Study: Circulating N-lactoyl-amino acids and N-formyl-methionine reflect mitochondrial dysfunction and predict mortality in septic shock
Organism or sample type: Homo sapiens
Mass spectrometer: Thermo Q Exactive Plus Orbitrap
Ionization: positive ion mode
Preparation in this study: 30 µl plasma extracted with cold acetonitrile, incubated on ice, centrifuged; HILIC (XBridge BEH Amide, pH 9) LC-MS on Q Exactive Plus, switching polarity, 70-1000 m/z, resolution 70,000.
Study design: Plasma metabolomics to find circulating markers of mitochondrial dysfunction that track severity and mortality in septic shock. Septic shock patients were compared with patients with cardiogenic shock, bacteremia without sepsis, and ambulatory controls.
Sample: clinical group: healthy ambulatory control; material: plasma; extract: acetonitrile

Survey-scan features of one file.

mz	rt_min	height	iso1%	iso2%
154.061	8.27	5.8e4	-	-
111.092	8.27	4.6e4	-	-
185.069	8.29	2.6e5	-	-
289.053	8.29	2.3e5	-	-
514.097	8.29	1.5e5	18	-
170.098	8.29	1.5e5	-	-
273.080	8.29	9.5e4	-	-
130.082	8.29	8.6e4	-	-
327.009	8.29	8.3e4	-	-
171.053	8.29	6.9e4	-	-
477.150	8.29	6.3e4	-	-
255.145	8.29	5.6e4	-	-
155.079	8.31	2.6e5	-	-
485.144	8.31	4.9e4	-	-
175.196	8.33	1.2e5	-	-
231.069	8.33	1.1e5	-	-
175.088	8.33	5.6e4	-	-
209.129	8.33	5.5e4	-	-
116.075	8.33	5.1e4	-	-
297.041	8.33	4.4e4	-	-
126.091	8.33	4.4e4	-	-
175.043	8.35	6.9e4	-	-
80.049	8.37	3.3e5	-	-
114.066	8.37	3.2e5	-	-
124.087	8.40	1.6e5	-	-
133.092	8.40	5.7e4	-	-
163.108	8.40	5.0e4	-	-
116.067	8.40	4.4e4	-	-
146.980	8.42	1.0e5	-	-
175.198	8.42	5.6e4	-	-
133.092	8.44	5.7e4	-	-
309.166	8.48	1.1e5	15	-
116.067	8.48	4.9e4	-	-
157.108	8.48	4.6e4	-	-
175.138	8.54	9.2e4	-	-
158.118	8.56	5.4e4	-	-
176.142	8.59	1.3e5	-	-
130.123	8.59	1.2e5	-	-
197.126	8.59	7.7e4	-	-
128.954	8.61	7.0e5	-	-
144.928	8.61	2.5e5	-	-
186.912	8.61	6.2e4	-	-
142.939	8.61	5.0e4	-	-
128.954	8.67	7.1e5	-	-
353.027	8.67	6.2e4	-	-
164.921	8.67	4.5e4	-	-
131.082	8.71	1.4e5	-	-
110.071	8.80	3.3e5	-	-
298.188	8.80	2.6e5	14	-
367.991	8.97	9.8e5	-	-
177.087	8.97	8.3e5	-	-
130.050	8.97	6.0e5	-	-
389.973	8.97	4.9e5	12	-
104.071	8.97	3.9e5	-	-
383.965	8.97	1.4e5	-	-
405.947	8.97	1.3e5	-	-
324.002	8.97	8.6e4	-	-
471.977	8.97	7.3e4	-	-
509.933	8.97	6.9e4	-	-
445.969	8.97	5.5e4	-	-
192.050	8.97	4.9e4	-	-
128.954	8.99	6.0e5	-	-
159.149	8.99	1.2e5	-	-
712.994	8.99	9.5e4	-	-
363.036	8.99	9.2e4	-	-
734.976	8.99	6.6e4	-	-
365.996	8.99	6.5e4	-	-
756.958	8.99	4.3e4	-	-
176.103	9.01	6.1e4	-	-
189.087	9.05	1.6e5	-	-
315.065	9.05	6.4e4	-	-
691.012	9.05	4.2e4	-	-
235.093	9.09	7.7e5	-	-
331.054	9.09	3.3e5	-	-
344.014	9.09	2.1e5	-	-
708.038	9.09	6.0e4	23	-
128.954	9.11	5.6e5	-	-
487.951	9.11	1.3e5	18	-
178.090	9.11	5.5e4	-	-
148.080	9.11	4.8e4	-	-
317.085	9.22	2.0e5	-	-
214.032	9.22	1.5e5	-	-
443.986	9.22	1.5e5	-	-
368.994	9.22	1.2e5	-	-
465.969	9.24	1.9e5	-	-
302.020	9.24	1.4e5	-	-
236.096	9.24	6.5e4	-	-
315.061	9.26	8.2e4	-	-
128.954	9.43	6.1e5	-	-
89.035	9.54	1.3e5	-	-
128.954	9.60	6.6e5	-	-
128.954	9.73	6.7e5	-	-
128.954	9.82	6.1e5	-	-
119.082	9.91	4.1e4	-	-
128.954	9.93	7.2e5	-	-
128.954	10.10	7.3e5	-	-
142.948	10.12	6.4e5	-	-
104.992	10.56	1.2e5	-	-
168.946	10.56	6.0e4	-	-
361.020	10.69	4.6e4	-	-
339.038	10.71	9.4e4	12	-
128.954	10.80	8.1e5	-	-
147.113	10.80	7.8e5	-	-
242.908	10.80	7.1e4	-	-
142.948	10.82	6.6e5	-	-
257.074	10.82	5.7e4	-	-
154.061	10.91	4.4e4	-	-
128.954	10.93	7.1e5	-	-
142.948	11.06	7.1e5	-	-
116.071	11.06	6.4e5	-	-
114.092	11.06	4.4e5	-	-
164.930	11.08	3.3e5	-	-
262.907	11.10	1.1e5	-	-
236.899	11.12	6.1e4	-	-
158.922	11.28	8.4e4	-	-
175.119	11.34	9.0e5	-	-
116.071	11.34	5.5e5	-	-
220.926	11.34	3.1e5	-	-
114.066	11.34	1.9e5	-	-
114.066	11.47	1.9e5	-	-
298.903	11.47	5.6e4	-	-
340.884	11.49	5.3e4	-	-
142.948	11.67	6.6e5	-	-
300.892	11.80	9.4e4	-	-
114.066	11.95	1.9e5	-	-
114.066	12.17	1.9e5	-	-
142.948	12.41	5.1e5	-	-
114.066	12.50	1.8e5	6	-
209.073	13.07	4.3e4	-	-
203.053	13.16	7.8e4	-	-
106.069	13.20	6.9e4	-	-
100.039	13.33	7.5e4	-	-
288.196	13.33	5.3e4	-	-
186.107	13.33	4.4e4	-	-
118.086	13.35	1.2e6	-	-
119.086	13.35	1.9e5	-	-
124.039	13.35	6.5e4	-	-
198.944	13.38	2.2e5	-	-
180.087	13.38	9.6e4	-	-
144.066	13.38	7.1e4	-	-
230.990	13.38	4.5e4	-	-
135.081	13.40	2.0e5	12	-
210.061	13.40	5.6e4	-	-
85.029	13.40	4.4e4	-	-
126.055	13.44	1.0e5	-	-
122.060	13.44	4.6e4	-	-
215.016	13.53	3.2e5	7	-
132.075	13.55	4.9e4	-	-
156.077	13.60	3.1e5	-	-
276.921	13.60	7.6e4	-	-
188.092	13.64	4.4e4	-	-
84.045	13.68	3.7e5	-	-
176.962	13.71	2.1e5	-	-
168.998	13.71	9.5e4	-	-
108.044	13.71	5.3e4	-	-
190.107	13.71	4.2e4	-	-
214.090	13.73	2.8e5	-	-
157.975	13.73	6.4e4	-	-
96.995	13.73	5.3e4	-	-
254.939	13.77	4.3e4	-	-
118.050	13.84	5.4e4	-	-
290.906	13.86	7.2e4	-	-
210.988	13.86	6.6e4	-	-
103.050	13.86	4.4e4	-	-
137.133	13.86	4.4e4	-	-
274.932	13.88	1.1e5	-	-
224.965	13.93	1.1e5	-	-
501.199	13.93	5.5e4	-	-
175.985	13.93	5.4e4	-	-
208.991	13.95	9.9e5	-	-
88.058	13.95	1.1e5	-	-
209.990	13.95	1.0e5	-	-
316.979	14.01	5.7e4	-	-
88.039	14.04	4.7e4	-	-
161.024	14.06	4.1e5	-	-
286.968	14.10	4.4e4	-	-
254.975	14.12	3.2e5	-	-
295.191	14.12	1.5e5	-	-
240.000	14.12	1.3e5	17	-
174.973	14.12	9.8e4	-	-
317.172	14.12	8.5e4	-	-
333.146	14.12	4.9e4	-	-
340.248	14.12	4.9e4	-	-
256.973	14.12	4.1e4	-	-
318.939	14.14	1.7e5	18	11
313.983	14.14	1.5e5	17	-
199.009	14.14	1.5e5	-	-
167.037	14.14	9.6e4	-	-
240.998	14.14	8.3e4	-	-
317.943	14.14	4.7e4	-	-
231.066	14.17	4.3e5	7	4
189.058	14.17	3.2e5	8	-
191.074	14.17	2.9e5	8	-
165.022	14.17	1.3e5	-	-
382.200	14.17	8.4e4	-	-
245.024	14.17	7.5e4	-	-
409.200	14.17	6.3e4	-	-
229.051	14.19	5.9e5	6	3
194.118	14.19	4.4e5	11	-
259.061	14.19	1.1e5	-	-
134.118	14.19	9.2e4	-	-
338.163	14.19	7.6e4	-	-
247.040	14.19	7.4e4	-	-
271.227	14.19	5.3e4	-	-
101.060	14.19	4.4e4	-	-
311.163	14.19	4.2e4	-	-
265.027	14.19	4.1e4	-	-
299.258	14.21	8.6e4	-	-
185.081	14.21	7.8e4	-	-
172.133	14.23	1.6e5	-	-
126.066	14.25	1.0e5	-	-
217.107	14.25	9.4e4	-	-
288.004	14.25	8.0e4	-	-
108.056	14.25	7.9e4	-	-
223.064	14.25	6.9e4	-	-
186.149	14.25	6.8e4	-	-
192.088	14.25	5.4e4	-	-
155.107	14.25	4.7e4	-	-
120.056	14.27	2.7e5	6	-
122.071	14.27	2.2e5	-	-
316.189	14.27	2.1e5	-	-
339.264	14.27	1.8e5	-	-
327.008	14.27	1.5e5	-	-
329.005	14.27	1.3e5	-	-
200.165	14.27	9.9e4	-	-
220.133	14.27	7.7e4	-	-
137.071	14.27	6.9e4	-	-
149.082	14.27	6.9e4	-	-
197.989	14.27	5.9e4	-	-
332.162	14.27	5.7e4	-	-
135.067	14.27	5.6e4	-	-
109.101	14.27	5.5e4	-	-
163.076	14.27	5.0e4	-	-
95.086	14.27	5.0e4	-	-
234.186	14.27	4.9e4	-	-
98.984	14.27	4.6e4	-	-
159.067	14.27	4.5e4	-	-
228.196	14.30	3.6e5	13	-
214.180	14.30	1.4e5	-	-
399.251	14.30	9.1e4	-	-
173.082	14.30	7.6e4	-	-
294.207	14.30	7.0e4	-	-
143.118	14.30	6.9e4	-	-
199.169	14.30	5.5e4	-	-
136.087	14.30	4.7e4	-	-
110.060	14.30	4.7e4	-	-
227.176	14.30	4.4e4	-	-
149.024	14.32	5.2e5	9	-
279.159	14.32	2.3e5	16	-
91.054	14.32	2.2e5	-	-
134.071	14.32	1.3e5	-	-
415.212	14.32	1.3e5	26	-
288.254	14.32	1.1e5	-	-
174.078	14.32	1.0e5	-	-
432.238	14.32	1.0e5	28	-
258.243	14.32	7.0e4	-	-
158.154	14.32	6.4e4	-	-
473.265	14.32	6.2e4	-	-
136.076	14.32	5.1e4	-	-
179.118	14.32	4.5e4	-	-
358.201	14.32	4.4e4	-	-
163.098	14.32	4.3e4	-	-
313.144	14.34	5.1e5	20	-
205.086	14.34	1.5e5	13	-
262.238	14.34	1.2e5	-	-
353.266	14.34	6.5e4	-	-
290.269	14.36	7.9e5	17	-
256.264	14.36	1.5e5	16	-
318.300	14.36	7.5e4	-	-
111.067	14.36	4.1e4	-	-
110.071	14.38	2.8e5	-	-
282.279	14.38	1.3e5	-	-
125.108	14.43	1.7e5	-	-
128.107	14.43	1.1e5	-	-
381.298	14.43	5.4e4	-	-
258.279	14.45	1.1e5	-	-
230.248	14.45	5.2e4	-	-
217.083	14.45	4.3e4	-	-
122.097	14.47	6.9e5	8	-
281.049	14.47	3.7e5	-	-
263.056	14.47	2.0e5	-	-
263.038	14.47	1.5e5	-	-
142.123	14.47	1.3e5	-	-
172.170	14.47	8.3e4	-	-
156.139	14.47	5.4e4	-	-
360.128	14.47	5.3e4	-	-
278.903	14.49	6.0e4	-	-
242.973	14.49	4.5e4	-	-
274.274	14.51	1.7e5	-	-
246.243	14.56	2.9e5	14	-
361.020	14.56	4.5e4	-	-
297.023	14.58	8.9e4	-	-
337.049	14.58	4.9e4	-	-
359.125	14.60	3.6e5	-	-
139.123	14.60	1.3e5	-	-
261.077	14.60	1.2e5	-	-
339.038	14.60	1.1e5	-	-
346.020	14.60	9.8e4	-	-
375.099	14.60	7.6e4	-	-
218.212	14.60	6.3e4	-	-
302.940	14.60	4.9e4	-	-
303.087	14.60	4.5e4	-	-
199.001	14.62	1.8e5	-	-
200.997	14.62	7.0e4	-	-
457.161	14.62	6.6e4	-	-
368.003	14.62	4.6e4	-	-
216.100	14.64	4.8e4	-	-
304.300	14.69	1.6e5	20	-
430.162	14.69	1.6e5	-	-
315.068	14.69	1.1e5	-	-
346.311	14.69	1.0e5	25	-
330.098	14.69	9.9e4	-	-
219.175	14.69	5.4e4	-	-
277.072	14.69	5.2e4	-	-
348.326	14.71	1.3e5	25	-
223.045	14.71	9.9e4	-	-
332.331	14.71	5.6e4	-	-
230.248	14.73	4.3e5	13	-
224.095	14.73	1.5e5	-	-
396.916	14.73	1.2e5	22	-
97.076	14.73	9.5e4	-	-
391.961	14.73	9.1e4	-	-
242.284	14.73	4.6e4	-	-
270.279	14.75	4.9e4	-	-
202.217	14.79	1.6e5	-	-
272.295	14.79	4.2e4	-	-
174.185	14.82	4.5e4	-	-
191.154	14.92	1.5e5	-	-
165.139	14.94	8.1e4	-	-
177.139	15.01	2.1e5	9	-
185.165	15.01	4.2e4	-	-
137.107	15.03	3.1e5	8	-
120.081	15.03	2.4e5	6	-
136.112	15.14	4.9e4	-	-
122.081	15.36	7.2e5	-	-
100.112	15.47	4.7e5	-	-
